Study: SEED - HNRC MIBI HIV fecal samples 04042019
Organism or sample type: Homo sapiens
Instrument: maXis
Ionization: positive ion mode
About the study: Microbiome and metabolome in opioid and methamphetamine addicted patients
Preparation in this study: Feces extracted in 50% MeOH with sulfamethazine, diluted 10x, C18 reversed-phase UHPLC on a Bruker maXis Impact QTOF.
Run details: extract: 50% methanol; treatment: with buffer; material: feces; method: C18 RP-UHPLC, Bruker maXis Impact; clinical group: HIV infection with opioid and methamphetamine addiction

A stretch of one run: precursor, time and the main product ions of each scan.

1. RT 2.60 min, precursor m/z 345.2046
               mass  relative abundance
---------------------------------------
           133.0858                1000
            89.0602                 953
           177.1136                 404
           345.2020                 258

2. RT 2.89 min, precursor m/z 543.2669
               mass  relative abundance
---------------------------------------
           279.1347                1000
           110.0715                 236
           280.1383                 193
           336.2021                 190
           439.1595                 189
            70.0655                 150
           510.1982                 110
           195.0896                 108
           324.1328                  66
           393.2233                  59
           237.1363                  50
           522.2642                  42
           421.1479                  39
           511.2036                  38

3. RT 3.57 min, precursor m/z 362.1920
               mass  relative abundance
---------------------------------------
           362.1900                1000
            89.0603                 556
           177.1125                 402
           133.0863                 353
           303.0868                 178
           177.0509                 163

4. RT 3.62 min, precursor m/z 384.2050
               mass  relative abundance
---------------------------------------
           384.2051                1000
            89.0595                 183
           133.0856                 139
           177.1130                  80
           233.0706                  39
           144.0782                  31
           287.1469                  25
           189.0402                  24
           381.6998                  22
           382.2058                  16
           174.0688                  15

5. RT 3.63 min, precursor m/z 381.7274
               mass  relative abundance
---------------------------------------
            89.0610                1000
           133.0873                 657
           177.1143                 572
           144.0799                 255
           139.0513                 166
           262.1284                 159
           221.1384                 150
           174.0723                 119
           359.1857                 116
           277.0928                  96
           207.0600                  91

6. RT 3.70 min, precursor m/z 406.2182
               mass  relative abundance
---------------------------------------
           406.2171                1000
           133.0850                 113
           177.1121                 103
            89.0602                  85
           144.0779                  53
           227.0967                  32

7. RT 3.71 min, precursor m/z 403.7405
               mass  relative abundance
---------------------------------------
            89.0617                1000
           133.0893                 804
           177.1136                 630
           134.0876                 480

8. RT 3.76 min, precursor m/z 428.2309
               mass  relative abundance
---------------------------------------
           428.2302                1000
            89.0600                 139
           133.0875                  83
           177.1111                  80
           425.7240                  43
           425.2305                  32
           331.1709                  25
           426.2314                  16
           391.1977                  16
           277.0924                  15

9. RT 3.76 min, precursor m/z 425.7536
               mass  relative abundance
---------------------------------------
           133.0851                1000
            89.0601                 933
           177.1132                 490
           277.0979                 254
           166.0906                 213
           102.0681                 193
            80.0546                 179

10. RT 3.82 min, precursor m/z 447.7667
               mass  relative abundance
---------------------------------------
           133.0857                1000
            89.0608                 769
           177.1118                 723
           309.1936                 140
           144.0801                 138
           351.1289                 109
           333.0649                 105
           163.0349                 100

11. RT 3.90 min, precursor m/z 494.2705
               mass  relative abundance
---------------------------------------
           494.2698                1000
           133.0856                  72
            89.0601                  61
           177.1112                  40
           491.2608                  33
           144.0775                  22
           491.7614                  15
           221.1389                  13
           166.0888                  11
           492.2648                   8
           188.1017                   6
           178.1161                   6
           134.0897                   6
           435.2205                   5

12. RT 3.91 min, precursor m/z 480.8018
               mass  relative abundance
---------------------------------------
           133.0857                1000
            89.0599                 673
           144.0776                 271
           177.1134                 255
           102.0696                 100
           124.0796                  98
           221.1367                  84
           331.1678                  75
            87.0458                  71
            73.0312                  68
           135.0998                  55
           122.0656                  51
           134.0882                  51
            80.0553                  49

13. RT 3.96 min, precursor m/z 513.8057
               mass  relative abundance
---------------------------------------
           133.0858                1000
            89.0607                 712
           177.1128                 526
           144.0765                 365
           221.1366                 285
           134.0904                 124
           166.0930                 119
           414.3444                 116
           265.1627                 115
           188.1011                 114
           419.2259                 113
            80.0562                  95
            73.0297                  94
           222.1382                  90

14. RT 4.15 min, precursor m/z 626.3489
               mass  relative abundance
---------------------------------------
           623.0316                1000
           626.3475                 803
           624.0339                 277
           468.2508                 132
           541.0088                 115
           593.3328                 103
           133.0867                  67
           344.1724                  59
           622.0294                  55
           469.2521                  48
            89.0606                  48
           594.3365                  44
           144.0765                  42
           166.0903                  39

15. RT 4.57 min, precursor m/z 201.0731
               mass  relative abundance
---------------------------------------
           116.1420                1000

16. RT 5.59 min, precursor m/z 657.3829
               mass  relative abundance
---------------------------------------
           657.3819                1000
           657.2997                  22

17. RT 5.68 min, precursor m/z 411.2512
               mass  relative abundance
---------------------------------------
           411.2518                1000
           145.1023                  29

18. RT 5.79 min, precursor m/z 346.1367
               mass  relative abundance
---------------------------------------
           136.9218                1000
           154.9321                 364
           172.9415                 117
           305.1096                  80
           323.1204                  64
           138.9167                  42
           225.1550                  31
           341.1318                  30
           156.9305                  26
           261.1727                  19
           192.8782                  19

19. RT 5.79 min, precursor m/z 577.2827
               mass  relative abundance
---------------------------------------
           311.1272                1000
           142.9389                 235
           312.1296                 184
           313.1233                  52
           329.1374                  18
           144.9353                  17
           349.1825                  10

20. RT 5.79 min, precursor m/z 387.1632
               mass  relative abundance
---------------------------------------
           136.9223                1000
           154.9328                 292
           305.1107                 267
           172.9428                 139
           323.1200                 138
           341.1315                 105
           138.9171                  44
           243.1643                  36
           225.1528                  35
           272.8378                  34
           324.1263                  32
           192.8786                  31
           342.1331                  24
           261.1754                  22

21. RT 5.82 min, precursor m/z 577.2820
               mass  relative abundance
---------------------------------------
           311.1267                1000
           142.9390                 209
           312.1305                 163
           313.1244                  46
           144.9358                  13

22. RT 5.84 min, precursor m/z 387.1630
               mass  relative abundance
---------------------------------------
           136.9218                1000
           154.9323                 314
           305.1089                 257
           323.1193                 131
           341.1299                 111
           172.9439                  47
           138.9193                  42
           225.1531                  37
           272.8330                  37
           156.9284                  26
           306.1145                  26
           325.1173                  25
           243.1633                  24
           192.8815                  22

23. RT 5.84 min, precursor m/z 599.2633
               mass  relative abundance
---------------------------------------
           311.1268                1000
           142.9391                 184
           312.1300                 175
           313.1245                  86
           599.2564                  63
           329.1362                  16
           181.9692                  15
           314.1237                  13

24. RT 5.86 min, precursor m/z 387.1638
               mass  relative abundance
---------------------------------------
           136.9219                1000
           154.9325                 341
           305.1093                 251
           323.1201                 151
           341.1326                  92
           172.9433                  70
           272.8369                  43
           306.1078                  40
           138.9183                  36
           192.8806                  35
           290.8456                  31
           190.9530                  26
           243.1646                  21
           307.1159                  21

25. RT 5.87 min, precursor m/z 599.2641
               mass  relative abundance
---------------------------------------
           311.1272                1000
           142.9387                 209
           312.1315                 197
           313.1260                  78
           599.2635                  74
           164.9205                  15
           329.1329                  14
           144.9373                  11
           352.1457                  10

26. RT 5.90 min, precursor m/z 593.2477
               mass  relative abundance
---------------------------------------
           311.1272                1000
           312.1299                 134
           142.9389                 103
           256.8723                  52
           313.1247                  41
           544.3174                  33
           274.8808                  32
           289.1449                  28
           425.0605                  27
           192.0831                  17
           329.1320                  17
           427.0664                  15
           544.8196                  13
           443.0735                  13

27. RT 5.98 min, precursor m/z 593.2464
               mass  relative abundance
---------------------------------------
           311.1267                1000
           142.9392                 135
           312.1293                 110
           425.0613                  44
           274.8791                  43
           313.1261                  42
           256.8720                  34
           544.3279                  31
           593.2469                  27
           292.8937                  23
           289.1471                  19

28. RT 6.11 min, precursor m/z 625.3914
               mass  relative abundance
---------------------------------------
           622.0287                1000
           625.3926                 266
           623.0330                 259
           540.0071                 119
           477.9902                  50
           558.0192                  42
           393.9716                  30
           455.9872                  25
           415.9712                  22
           475.9953                  21
           331.9564                  20
           541.0121                  19
           413.9798                  15
           351.9603                  11

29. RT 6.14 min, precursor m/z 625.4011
               mass  relative abundance
---------------------------------------
           622.0369                1000
           625.4005                 626
           623.0393                 253
           540.0130                 131
           477.9947                  43
           558.0249                  36
           475.9992                  30
           393.9762                  25
           541.0151                  24
           455.9948                  19
           415.9798                  18
           413.9859                  16
           331.9576                  15
           351.9668                  12

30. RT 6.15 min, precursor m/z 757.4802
               mass  relative abundance
---------------------------------------
           757.4802                1000
           133.0871                   5

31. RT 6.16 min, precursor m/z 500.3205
               mass  relative abundance
---------------------------------------
           500.3196                1000
           133.0927                  74
            89.0639                  45
           497.3100                  42
           437.2577                  42
           481.2843                  38
           495.2816                  37
           177.1203                  34
           147.0876                  32
           393.2287                  29
           349.2003                  29
           497.8116                  27
           305.1719                  23
           451.2520                  23

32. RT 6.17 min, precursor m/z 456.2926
               mass  relative abundance
---------------------------------------
           456.2911                1000
            89.0644                 133
           147.0879                 125
           133.0928                 117
           393.2276                  87
           453.2823                  71
           191.1154                  70
           437.2569                  63
           421.2400                  59
           305.1712                  54
           453.7853                  49
           349.2011                  48
           451.2526                  46
           377.2135                  40

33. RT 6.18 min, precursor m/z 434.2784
               mass  relative abundance
---------------------------------------
           434.2756                1000
           147.0878                 347
            89.0639                 279
           133.0919                 188
           191.1152                 142
           431.7699                 139
           349.2001                 126
           173.1035                 121
           377.2136                 115
           421.2408                 101
           119.0917                  80
           233.0819                  79
           177.1205                  77
           431.2656                  75

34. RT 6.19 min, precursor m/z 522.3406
               mass  relative abundance
---------------------------------------
           522.3381                1000
           133.0934                  88
            89.0652                  65
           481.2891                  45
           177.1224                  42
           519.3293                  37
           147.0894                  35
           437.2601                  33
           393.2324                  25
           349.2049                  24
           495.2853                  24
           144.0853                  24
           519.8309                  24
           166.0996                  20

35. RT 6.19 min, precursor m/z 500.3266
               mass  relative abundance
---------------------------------------
           500.3241                1000
           133.0936                  89
            89.0650                  64
           481.2893                  53
           437.2620                  49
           147.0891                  43
           177.1228                  37
           349.2039                  33
           393.2321                  33
           495.2849                  32
           497.3169                  30
           305.1747                  26
           497.8185                  25
           191.1182                  24

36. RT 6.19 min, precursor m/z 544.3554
               mass  relative abundance
---------------------------------------
           544.3527                1000
           133.0936                  72
            89.0650                  50
           177.1224                  40
           525.3206                  32
           481.2899                  30
           144.0849                  28
           541.3422                  25
           147.0893                  24
           437.2603                  22
           541.8455                  21
           539.3134                  19
           393.2311                  17
           349.2037                  15

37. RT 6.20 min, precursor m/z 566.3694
               mass  relative abundance
---------------------------------------
           566.3668                1000
           133.0934                  64
            89.0650                  44
           177.1226                  32
           525.3185                  31
           144.0854                  26
           481.2895                  25
           563.3580                  25
           563.8589                  22
           437.2614                  22
           166.0999                  18
           393.2317                  16
           147.0884                  15
           539.3142                  12

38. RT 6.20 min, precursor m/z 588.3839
               mass  relative abundance
---------------------------------------
           588.3814                1000
           133.0938                  54
           177.1226                  35
           569.3492                  34
            89.0649                  33
           525.3169                  28
           144.0847                  26
           585.3718                  25
           481.2897                  25
           437.2602                  24
           166.0999                  22
           585.8762                  19
           393.2318                  17
           188.1139                  13

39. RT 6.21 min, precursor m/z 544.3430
               mass  relative abundance
---------------------------------------
           544.3407                1000
           133.0905                  65
            89.0635                  47
           177.1171                  40
           525.3083                  34
           481.2780                  32
           437.2513                  27
           147.0855                  26
           541.3326                  21
           393.2255                  21
           539.3009                  20
           144.0827                  20
           166.0959                  15
           349.1946                  14

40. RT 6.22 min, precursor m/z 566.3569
               mass  relative abundance
---------------------------------------
           566.3548                1000
           133.0912                  66
            89.0634                  48
           525.3060                  32
           177.1191                  30
           481.2800                  25
           563.3456                  22
           437.2499                  20
           294.2140                  17
           144.0820                  13
           166.0962                  13
           539.2964                  12
           188.1093                  12
           349.1957                  12

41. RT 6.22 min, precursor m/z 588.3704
               mass  relative abundance
---------------------------------------
           588.3687                1000
           133.0907                  53
           316.1978                  50
           144.0825                  39
            89.0629                  35
           177.1183                  33
           569.3328                  29
           525.3095                  27
           481.2792                  21
           437.2501                  21
           166.0954                  18
           393.2218                  16
           585.3574                  16
           539.3059                  15

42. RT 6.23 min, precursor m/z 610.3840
               mass  relative abundance
---------------------------------------
           610.3824                1000
           316.1987                  75
           133.0903                  55
            89.0636                  29
           569.3314                  29
           177.1187                  29
           144.0828                  24
           525.3019                  24
           437.2518                  23
           607.3705                  22
           481.2785                  20
           566.8554                  14
           166.0964                  14
           317.2017                  13

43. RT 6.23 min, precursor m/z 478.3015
               mass  relative abundance
---------------------------------------
           478.3008                1000
            89.0631                  78
           133.0913                  57
           437.2503                  55
           393.2244                  48
           305.1714                  41
           261.1400                  41
           475.7932                  38
           155.0737                  32
           475.2980                  31
           476.2970                  31
           421.2370                  29
           465.2599                  26
           144.0827                  25

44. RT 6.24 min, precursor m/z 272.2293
               mass  relative abundance
---------------------------------------
            90.0575                1000
            95.0883                 271
           109.1040                 111
            81.0723                  76
            85.1033                  51
            71.0881                  51
            67.0569                  45
            91.0610                  43
            83.0884                  34
           183.1784                  32
            96.0922                  22
           123.1207                  20
            97.1039                  17
           110.1075                  14

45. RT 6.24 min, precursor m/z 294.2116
               mass  relative abundance
---------------------------------------
           294.2111                1000
           112.0401                 274
           267.1931                 143
           285.2021                 139
           266.1868                  98
           284.2006                  90
           270.1816                  80
           242.1552                  67
           146.0149                  60
            72.9622                  56
           241.1509                  56
           128.0109                  53

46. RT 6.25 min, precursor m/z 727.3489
               mass  relative abundance
---------------------------------------
           727.3480                1000
           627.4143                  22
           625.4098                  15
           626.4082                  14
           277.2239                  14
           233.1967                  13
           133.0891                  10
            89.0627                   8
           607.4008                   7
           177.1168                   5
           647.4548                   5

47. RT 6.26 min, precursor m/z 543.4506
               mass  relative abundance
---------------------------------------
           272.2292                1000
            90.0575                 898
           273.2328                 189
           183.1793                 141
            91.0607                  37
            95.0881                  36
           109.1040                  34
           254.2185                  23
           184.1827                  22
           274.2351                  18
            85.1040                  15
           165.1683                  13
           123.1195                  11

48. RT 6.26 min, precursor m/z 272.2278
               mass  relative abundance
---------------------------------------
            90.0571                1000
            95.0877                 246
           109.1037                 109
            81.0718                  86
            85.1034                  54
            67.0563                  38
            71.0871                  38
            91.0593                  30
           183.1776                  27
           123.1193                  26
            83.0877                  19
            96.0898                  19
            79.0569                  15
            93.0719                  14

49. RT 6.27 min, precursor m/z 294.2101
               mass  relative abundance
---------------------------------------
           294.2092                1000
           284.1933                 196
           266.1846                 189
           112.0389                 151
           267.1871                 120
           223.1423                  85
           285.1996                  67
           241.1499                  43
           276.2017                  37
           223.1718                  28
            95.0868                  27

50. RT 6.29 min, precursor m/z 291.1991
               mass  relative abundance
---------------------------------------
           266.1832                1000
           284.1926                 693
           223.1397                 245
           128.0034                 191
           241.1513                 173
           285.1923                 146
           267.1855                 145
           259.1595                 125
           112.0388                 117
           217.0534                 112
           225.1567                 109
           243.1651                  97
            97.9931                  75
           235.0712                  74

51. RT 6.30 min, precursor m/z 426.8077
               mass  relative abundance
---------------------------------------
           310.1727                1000
           266.1830                 945
           284.1936                 764
           328.1826                 753
            90.0556                 351
           302.2029                 275
           223.1397                 254
           311.1746                 198
           241.1508                 182
           259.1638                 142
           267.1858                 138
           285.1938                 114
           329.1870                  96
           399.2175                  95

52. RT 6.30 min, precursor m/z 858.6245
               mass  relative abundance
---------------------------------------
           316.1898                1000
           317.1927                 165
           758.4823                  68
           757.4771                  25
           759.4823                  21
           587.4036                  18
           318.1948                  14

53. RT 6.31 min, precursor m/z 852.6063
               mass  relative abundance
---------------------------------------
           757.4790                1000
           581.3894                 958
           316.1898                 818
           311.1303                 463
           758.4843                 395
           582.3931                 371
           310.1737                 240
           328.1835                 152
           399.2225                 102
           583.3936                  98
           759.4815                  79
           537.3972                  56
           312.1340                  52
           752.5282                  52

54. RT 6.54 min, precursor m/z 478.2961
               mass  relative abundance
---------------------------------------
           478.2967                1000
           339.2989                  62
           475.2851                  58
           200.1073                  43
           407.2067                  42
           121.0657                  37
           451.2438                  34
            89.0619                  32
           165.0974                  29
           475.7885                  28
           287.1543                  25
           277.2220                  23
           476.2993                  22
           331.1820                  22

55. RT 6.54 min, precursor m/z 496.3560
               mass  relative abundance
---------------------------------------
           184.0786                1000
           493.3279                 948
           494.3305                 406
           104.1106                 241
           121.0672                 231
           133.0877                 209
           233.1980                 195
           451.2450                 175
           165.0945                 137
            89.0622                 123
           496.3492                 121
           407.2136                  93
           271.1644                  77
           144.0823                  72

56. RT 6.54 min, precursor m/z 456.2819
               mass  relative abundance
---------------------------------------
           456.2818                1000
           121.0678                 100
           453.7755                  83
           453.2745                  70
           147.0851                  51
           233.1972                  47
           133.0900                  40
           451.2389                  39
           407.2108                  38
           165.0952                  30
           199.1016                  25
            89.0637                  24
           454.2753                  24
           243.1255                  21

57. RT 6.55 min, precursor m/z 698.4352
               mass  relative abundance
---------------------------------------
           698.4324                1000
           133.0890                  71
           654.9033                  62
           233.1983                  45
           277.2254                  45
           177.1176                  43
           654.4043                  40
           451.2426                  32
            89.0626                  30
           166.0960                  29
           361.2449                  26
           144.0823                  25
           407.2160                  25
           695.4216                  24

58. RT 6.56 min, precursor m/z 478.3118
               mass  relative abundance
---------------------------------------
           478.3102                1000
           121.0720                 184
           475.3022                 170
           475.8030                 133
           133.0938                 101
            89.0651                  92
           233.2038                  91
           165.1010                  50
           147.0892                  43
           177.1235                  43
           476.3039                  41
           407.2273                  39
           277.2325                  37
           451.2576                  37

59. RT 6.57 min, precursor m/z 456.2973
               mass  relative abundance
---------------------------------------
           456.2959                1000
           121.0721                 771
           453.2872                 493
           453.7898                 412
            89.0653                 306
           133.0938                 301
           233.2041                 235
           165.1013                 165
           147.0892                 145
           454.2914                 140
            93.0757                  92
           277.2330                  91
           122.0757                  90
           177.1233                  77

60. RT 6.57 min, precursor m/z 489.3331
               mass  relative abundance
---------------------------------------
           121.0721                1000
           133.0939                 841
           233.2044                 818
            89.0653                 739
           407.2289                 676
           451.2564                 583
           277.2332                 432
           147.0891                 377
           177.1236                 356
           165.1009                 353
           363.2000                 321
           452.2595                 178
           149.1055                 161
           234.2076                 152

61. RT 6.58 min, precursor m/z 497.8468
               mass  relative abundance
---------------------------------------
           121.0721                1000
            89.0654                 552
           133.0938                 541
           233.2045                 392
           495.3483                 271
           165.1010                 226
           147.0895                 222
           177.1234                 214
           102.0738                 180
           277.2324                 151
            93.0754                 133
           124.0879                 127
            87.0490                  94
           149.1051                  87

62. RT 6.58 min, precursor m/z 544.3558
               mass  relative abundance
---------------------------------------
           121.0722                1000
           133.0938                 988
            89.0650                 782
           544.3544                 748
           233.2043                 523
           102.0737                 333
           124.0879                 325
           165.1004                 317
           147.0896                 305
           277.2335                 275
           177.1238                 248
           541.3486                 213
           541.8475                 181
            87.0486                 163

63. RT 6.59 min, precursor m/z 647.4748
               mass  relative abundance
---------------------------------------
           277.2332                1000
           233.2043                 954
           133.0941                 743
            89.0653                 419
           165.1012                 314
           121.0722                 307
           177.1234                 277
           147.0895                 256
           278.2369                 210
           234.2078                 182
           149.1051                 112
           209.1299                  97
           259.2216                  95
           321.2620                  91

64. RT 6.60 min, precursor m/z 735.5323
               mass  relative abundance
---------------------------------------
           277.2333                1000
           133.0941                 862
           233.2044                 799
            89.0654                 443
           177.1231                 374
           165.1012                 248
           121.0723                 211
           278.2369                 205
           147.0895                 205
           234.2078                 142
           259.2216                 115
           321.2621                 114
           149.1053                 105
           175.1075                 101

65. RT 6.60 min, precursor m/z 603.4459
               mass  relative abundance
---------------------------------------
           233.2044                1000
           277.2333                 935
           133.0941                 682
            89.0654                 437
           121.0723                 383
           165.1012                 360
           147.0895                 283
           177.1235                 241
           278.2369                 195
           234.2080                 183
           149.1053                 113
           209.1301                 111
           259.2213                  71
           321.2619                  66

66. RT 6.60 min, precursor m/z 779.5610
               mass  relative abundance
---------------------------------------
           277.2332                1000
           133.0940                 936
           233.2044                 753
            89.0653                 473
           177.1231                 415
           165.1012                 231
           278.2369                 202
           147.0894                 196
           121.0722                 181
           234.2078                 137
           321.2617                 128
           175.1076                 127
           259.2218                 123
           131.0782                 116

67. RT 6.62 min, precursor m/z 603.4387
               mass  relative abundance
---------------------------------------
           233.2015                1000
           277.2298                 913
           133.0924                 691
            89.0642                 430
           121.0708                 381
           165.0991                 347
           147.0877                 277
           177.1213                 229
           278.2333                 197
           234.2051                 189
           149.1033                 109
           209.1275                 108
           259.2183                  70
           321.2579                  63

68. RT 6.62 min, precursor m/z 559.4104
               mass  relative abundance
---------------------------------------
           233.2014                1000
           277.2298                 789
           133.0924                 571
           121.0708                 480
            89.0644                 415
           165.0992                 395
           147.0877                 292
           234.2049                 193
           177.1219                 168
           278.2334                 167
           209.1273                 113
           149.1033                 111
           163.1198                  59
           135.0872                  49

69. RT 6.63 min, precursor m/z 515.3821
               mass  relative abundance
---------------------------------------
           233.2015                1000
           277.2296                 647
           121.0707                 619
           133.0925                 455
           165.0991                 439
            89.0642                 359
           147.0877                 312
           234.2047                 185
           278.2330                 141
           177.1225                 130
           209.1274                 124
           149.1034                 105
           403.2517                  67
           163.1196                  60

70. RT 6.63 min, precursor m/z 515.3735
               mass  relative abundance
---------------------------------------
           233.1973                1000
           121.0686                 687
           277.2249                 601
           133.0901                 465
           165.0963                 429
            89.0627                 408
           147.0850                 316
           234.2008                 204
           278.2284                 127
           177.1197                 121
           209.1237                 118
           149.1004                 112
           122.0719                  61
           135.0844                  59

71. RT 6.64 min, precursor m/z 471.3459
               mass  relative abundance
---------------------------------------
           233.1974                1000
           121.0687                 997
           165.0962                 555
           277.2247                 522
            89.0629                 428
           133.0901                 388
           147.0850                 350
           234.2006                 208
           209.1237                 139
           278.2278                 119
           177.1204                 111
           149.1006                 109
           359.2166                  99
           122.0718                  91

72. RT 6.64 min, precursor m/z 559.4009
               mass  relative abundance
---------------------------------------
           233.1973                1000
           277.2249                 805
           133.0900                 582
           121.0686                 481
            89.0628                 417
           165.0961                 406
           147.0852                 290
           234.2007                 195
           177.1186                 178
           278.2283                 170
           149.1006                 118
           209.1238                 116
           163.1169                  58
           259.2140                  53

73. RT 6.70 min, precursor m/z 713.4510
               mass  relative abundance
---------------------------------------
           713.4512                1000

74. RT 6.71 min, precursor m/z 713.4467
               mass  relative abundance
---------------------------------------
           713.4469                1000

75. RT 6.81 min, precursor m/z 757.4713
               mass  relative abundance
---------------------------------------
           757.4719                1000
           757.3580                  16
           757.3112                   8

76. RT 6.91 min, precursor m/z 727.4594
               mass  relative abundance
---------------------------------------
           727.4614                1000
           727.3447                  10

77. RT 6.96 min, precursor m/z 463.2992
               mass  relative abundance
---------------------------------------
           463.3027                1000
           419.2549                  65
           337.1674                  32
           397.2435                  22
           415.2550                  15
           420.2610                  15
           460.2784                  15
           121.0641                  14

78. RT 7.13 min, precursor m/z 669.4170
               mass  relative abundance
---------------------------------------
           667.4020                1000
           669.4209                 627
           667.3160                  22

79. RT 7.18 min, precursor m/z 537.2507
               mass  relative abundance
---------------------------------------
           537.2507                1000
           535.3271                 507
           128.9531                 145
           477.2197                  73

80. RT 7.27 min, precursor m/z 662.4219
               mass  relative abundance
---------------------------------------
           662.4250                1000
           659.3459                 109
           660.3494                  60
           537.3340                  54
           269.0441                  53
           538.3497                  51
           339.2935                  45
           321.2543                  32

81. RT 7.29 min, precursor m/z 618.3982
               mass  relative abundance
---------------------------------------
           540.0074                1000
           618.3988                 382
           477.9885                 312
           558.0247                 245
           393.9720                 228
           455.9879                 186
           475.9949                 138
           413.9790                 122
           331.9525                 112
           289.9411                  94
           541.0073                  88
           415.9725                  79
           353.9572                  63
           615.3198                  62

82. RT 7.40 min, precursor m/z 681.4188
               mass  relative abundance
---------------------------------------
           681.4209                1000
           678.4125                  24

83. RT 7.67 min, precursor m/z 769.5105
               mass  relative abundance
---------------------------------------
           769.5068                1000
           372.2486                  24

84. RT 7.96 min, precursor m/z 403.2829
               mass  relative abundance
---------------------------------------
           403.2814                1000
           377.2363                  43

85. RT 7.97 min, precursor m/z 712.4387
               mass  relative abundance
---------------------------------------
           712.4366                1000
           332.1022                  63
           403.2731                  40

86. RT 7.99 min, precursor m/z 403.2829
               mass  relative abundance
---------------------------------------
           403.2824                1000
           359.2188                  35

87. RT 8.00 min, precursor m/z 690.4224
               mass  relative abundance
---------------------------------------
           690.4258                1000
           403.2816                 121
           177.1120                  50

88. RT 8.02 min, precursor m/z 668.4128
               mass  relative abundance
---------------------------------------
           668.4092                1000
           133.0872                  71
           128.9535                  41

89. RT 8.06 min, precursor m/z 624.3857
               mass  relative abundance
---------------------------------------
           622.0288                1000
           540.0067                 120
           558.0163                  40
           477.9901                  38
           393.9714                  29
           455.9897                  29
           475.9946                  27
           624.3848                  24
           415.9711                  18
           541.0101                  16
           413.9773                  13
           331.9551                  13

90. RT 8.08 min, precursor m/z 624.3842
               mass  relative abundance
---------------------------------------
           622.0291                1000
           540.0060                 105
           477.9890                  43
           558.0165                  42
           393.9716                  32
           475.9962                  30
           455.9894                  22
           541.0084                  17
           415.9710                  15
           331.9556                  15
           413.9785                  14
           624.3859                  12

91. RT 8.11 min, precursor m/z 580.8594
               mass  relative abundance
---------------------------------------
           580.3582                1000
           580.8616                 357
